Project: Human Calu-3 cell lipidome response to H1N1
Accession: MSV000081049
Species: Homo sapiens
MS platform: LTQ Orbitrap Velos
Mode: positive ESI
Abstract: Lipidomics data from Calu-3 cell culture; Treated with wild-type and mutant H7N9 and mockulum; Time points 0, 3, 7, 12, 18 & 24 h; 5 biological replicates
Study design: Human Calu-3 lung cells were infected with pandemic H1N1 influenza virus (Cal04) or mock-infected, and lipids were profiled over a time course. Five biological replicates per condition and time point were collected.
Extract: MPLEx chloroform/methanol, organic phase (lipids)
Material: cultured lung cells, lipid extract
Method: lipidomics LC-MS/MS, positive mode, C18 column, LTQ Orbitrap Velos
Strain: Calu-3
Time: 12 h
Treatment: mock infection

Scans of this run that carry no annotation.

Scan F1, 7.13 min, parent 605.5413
```text
(93.0688,20);
(95.0842,100);
(97.1000,57);
(107.0839,23);
(109.0996,77);
(111.1154,25);
(121.0995,54);
(123.1151,40);
(135.1149,50);
(137.1307,12);
(149.1299,12);
(247.2367,12);
(265.2483,13);
(605.5394,24)
```

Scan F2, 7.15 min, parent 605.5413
```text
(247.1825,23);
(265.2695,24);
(380.2143,14);
(521.2166,20);
(530.1075,14);
(544.9655,36);
(545.9276,14);
(547.2442,44);
(561.1563,26);
(562.0706,21);
(574.6672,13);
(587.4702,100);
(588.3015,55);
(597.2313,25)
```

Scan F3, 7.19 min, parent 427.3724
```text
(100.1139,2);
(101.0584,58);
(111.0425,100);
(115.1491,2);
(129.0528,75);
(136.0596,12);
(147.0627,5);
(163.0679,2);
(205.9480,2);
(269.2058,8);
(272.8834,3);
(316.1993,2);
(318.8515,5);
(328.8544,2)
```

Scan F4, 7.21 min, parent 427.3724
```text
(111.0726,4);
(128.9993,11);
(141.1063,2);
(147.0446,1);
(251.2859,2);
(269.1380,100);
(287.2057,27);
(367.0771,2);
(367.9958,2);
(402.3533,1);
(409.1979,8);
(410.3634,4);
(418.8239,2)
```

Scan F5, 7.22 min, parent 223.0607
```text
(105.0322,62);
(117.0682,2);
(121.0999,1);
(145.0627,6);
(164.9552,5);
(165.1254,2);
(187.1455,1);
(205.0983,3);
(205.1195,1);
(205.1556,3);
(207.0293,40);
(209.0086,25);
(210.9886,2);
(223.0607,100)
```

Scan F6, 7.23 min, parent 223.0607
```text
(123.0893,1);
(135.1010,1);
(149.1938,2);
(161.1112,1);
(165.1396,1);
(166.9512,1);
(177.0412,15);
(181.1274,1);
(187.1731,3);
(195.1141,2);
(205.0452,25);
(206.9732,100);
(209.0147,6)
```

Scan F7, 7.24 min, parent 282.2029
```text
(98.0952,17);
(100.0745,5);
(101.0583,3);
(105.0322,8);
(138.1258,6);
(154.1205,3);
(164.1044,9);
(165.0886,2);
(167.1040,9);
(182.1147,17);
(182.1512,8);
(247.2386,2);
(264.1917,12);
(282.1996,100)
```

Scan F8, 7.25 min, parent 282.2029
```text
(98.0853,37);
(100.1126,7);
(138.1566,4);
(164.1066,22);
(165.0926,7);
(167.1077,5);
(182.1039,100);
(185.1060,6);
(219.1454,4);
(236.2105,5);
(247.2818,4);
(250.1075,6);
(264.2226,39);
(265.2772,14)
```

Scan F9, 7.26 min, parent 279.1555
```text
(95.0842,26);
(105.0323,34);
(109.1001,34);
(121.0995,25);
(123.1152,20);
(149.0211,100);
(174.9967,35);
(179.0320,27);
(197.1259,19);
(255.9118,27);
(261.0914,23);
(261.1785,49);
(261.2177,44);
(279.1565,75)
```

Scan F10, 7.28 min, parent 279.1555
```text
(145.0215,3);
(149.0744,23);
(167.1243,13);
(179.1078,4);
(195.2117,5);
(204.9959,100);
(215.2007,5);
(219.0151,15);
(235.2686,3);
(237.1704,8);
(238.0126,8);
(243.2243,13);
(261.1949,61);
(279.1592,8)
```

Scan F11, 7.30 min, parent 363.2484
```text
(149.0415,22);
(247.0879,100);
(251.2544,3);
(265.1333,16);
(275.2143,4);
(285.1762,4);
(288.2552,3);
(300.3583,3);
(302.9958,7);
(319.2383,4);
(331.2861,3);
(345.2479,35);
(346.2348,17);
(355.3986,3)
```

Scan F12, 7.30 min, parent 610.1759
```text
(149.0427,19);
(167.0530,3);
(221.0809,28);
(225.0394,2);
(239.0912,11);
(266.9942,5);
(281.0467,15);
(285.0055,29);
(299.0569,18);
(344.9734,3);
(355.0647,100);
(400.9790,11);
(415.0296,8);
(418.9896,6)
```
